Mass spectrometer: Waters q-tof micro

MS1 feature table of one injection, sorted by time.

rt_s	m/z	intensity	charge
453	889.779	1.8e3	1
453	703.620	1.7e3	1
454	754.691	4.0e3	1
454	858.756	2.5e3	-
454	985.821	1.8e3	1
454	1032.838	9.2e3	1
454	226.952	2.7e3	-
454	1004.797	3.0e3	1
454	698.663	1.7e3	-
454	1034.850	9.1e3	1
454	832.738	4.1e3	1
454	383.351	3.3e3	-
454	925.796	1.9e3	-
454	987.827	1.7e3	-
454	149.024	5.1e3	1
454	978.783	3.0e3	1
455	884.766	1.5e3	-
455	664.458	4.6e3	-
455	1010.858	1.8e3	-
455	998.818	4.5e3	1
456	569.532	1.9e3	1
456	1159.098	1.5e3	-
457	163.149	8.4e3	1
457	165.165	4.4e3	1
457	111.117	3.3e3	1
457	107.086	2.5e3	-
457	241.196	1.9e3	-
457	934.783	1.7e3	-
457	69.070	1.5e3	-
457	105.070	1.3e3	-
457	592.514	9.8e3	-
457	229.196	8.7e3	1
457	247.243	8.7e3	1
457	205.196	7.8e3	1
457	179.180	5.9e3	1
457	121.102	5.8e3	1
457	123.118	5.5e3	1
457	193.196	5.2e3	-
457	245.226	4.8e3	1
457	369.663	4.7e3	-
457	151.149	3.5e3	1
457	137.133	3.5e3	-
457	133.102	3.4e3	-
457	274.261	3.0e3	-
457	369.561	2.7e3	-
457	846.735	2.6e3	-
457	235.242	2.2e3	-
457	93.070	2.0e3	-
457	187.149	1.6e3	-
457	876.711	1.6e3	-
457	608.490	1.4e3	-
457	215.180	1.1e4	-
457	201.165	5.2e3	1
457	386.378	4.1e3	1
457	177.164	4.1e3	1
457	299.275	3.0e3	1
457	83.086	2.2e3	-
457	231.213	2.2e3	-
457	221.227	2.0e3	1
457	737.695	1.8e3	1
457	1144.371	1.8e3	-
457	858.747	1.6e3	-
457	1176.004	1.6e3	1
457	249.257	1.5e3	-
457	313.290	4.4e3	1
457	285.259	4.1e3	1
457	261.258	3.3e3	-
457	81.070	3.2e3	-
457	271.243	2.9e3	1
457	301.289	2.0e3	-
457	1142.370	1.6e3	1
457	1176.018	1.4e3	-
457	273.259	9.2e3	-
457	217.196	8.5e3	1
457	109.102	7.1e3	-
457	288.278	3.4e3	-
457	607.485	3.2e3	-
457	207.211	2.9e3	-
457	908.774	1.7e3	-
457	849.699	1.5e3	-
458	95.086	5.5e3	-
458	97.102	2.8e3	-
458	191.180	2.6e3	-
458	216.183	2.1e3	-
458	119.086	1.8e3	-
458	125.132	1.6e3	-
458	159.117	1.6e3	-
458	697.591	1.6e3	-
459	719.576	8.9e3	1
459	735.545	2.4e3	1
459	930.789	7.9e3	1
459	958.812	1.7e3	1
459	876.735	1.5e3	-
459	663.454	1.0e4	-
459	1009.823	1.4e3	-
460	833.746	1.5e3	1
460	951.815	1.5e3	-
460	603.534	4.6e3	-
460	338.342	3.3e3	-
460	954.766	2.7e3	1
460	910.806	2.0e3	-
460	575.504	6.5e3	1
460	1139.050	1.9e3	-
461	998.821	3.8e3	-
461	951.800	1.7e3	-
461	859.761	2.0e3	1
461	862.763	3.6e3	-
461	587.557	2.3e3	-
461	817.655	1.7e3	1
461	1035.852	1.6e3	-
462	549.487	2.2e3	-
462	339.344	1.4e3	-
462	1023.877	1.3e3	-
462	577.516	3.0e3	1
462	835.751	8.7e3	1
462	815.653	7.1e3	1
462	1034.849	2.2e3	-
462	957.817	1.9e3	-
462	604.537	1.8e3	-
462	601.510	1.6e3	-
462	972.806	4.7e3	1
462	919.704	2.3e3	-
462	721.503	2.5e3	-
463	809.733	3.8e3	1
463	960.812	1.7e3	-
463	918.713	1.4e3	-
463	773.661	1.0e4	1
463	789.639	3.4e3	1
463	858.752	3.2e3	-
463	1005.788	2.4e3	-
463	669.552	1.4e3	-
463	1000.833	9.4e3	1
463	601.520	2.1e3	-
463	832.740	1.9e3	-
463	917.705	1.8e3	-
463	841.668	7.4e3	-
463	996.831	6.2e3	-
463	916.744	1.7e3	-
464	970.817	1.1e4	1
464	979.771	6.1e3	1
464	888.789	5.9e3	1
464	876.789	2.1e3	-
464	867.684	9.2e3	1
464	1003.839	1.6e3	-
464	801.677	1.6e3	-
464	910.784	8.2e3	-
464	842.672	5.0e3	1
464	912.791	2.9e3	-
464	1084.863	1.5e3	1
464	997.838	4.7e3	1
464	936.800	4.3e3	-
464	995.745	2.8e3	1
464	790.560	2.1e3	1
464	902.804	1.7e3	-
464	863.767	1.6e3	-
465	879.724	3.3e3	-
465	915.739	2.3e3	-
465	383.366	2.3e3	-
465	911.788	5.5e3	-
465	905.743	4.0e3	-
465	996.840	3.9e3	-
465	1016.838	1.9e3	-
465	1060.864	1.8e3	1
465	884.768	5.9e3	1
465	956.801	3.0e3	-
465	1026.846	2.6e3	-
465	957.782	1.4e3	-
465	969.730	9.3e3	1
465	989.828	7.0e3	1
465	800.679	2.8e3	-
465	996.744	2.0e3	1
465	968.835	1.8e3	1
466	893.700	1.1e4	1
466	889.724	2.1e3	1
466	996.823	3.0e3	-
466	915.798	2.7e3	-
466	1027.849	2.2e3	1
466	858.761	1.7e3	-
467	1002.838	2.9e3	-
467	901.724	9.0e3	1
467	937.799	6.4e3	1
467	917.701	5.2e3	1
467	942.823	5.1e3	1
467	479.446	1.8e3	-
467	1005.791	2.2e3	-
467	944.807	1.7e3	-
467	906.744	1.5e3	-
467	757.666	2.8e3	-
467	931.718	1.4e3	-
467	1052.859	1.3e3	1
468	752.712	2.2e3	-
468	865.717	2.1e3	-
468	721.589	9.1e3	1
468	603.545	2.2e3	-
468	810.749	1.9e3	-
468	787.680	1.8e3	-
468	957.804	1.5e3	-
468	1016.848	1.4e3	-
468	737.560	4.5e3	1
468	783.724	3.7e3	-
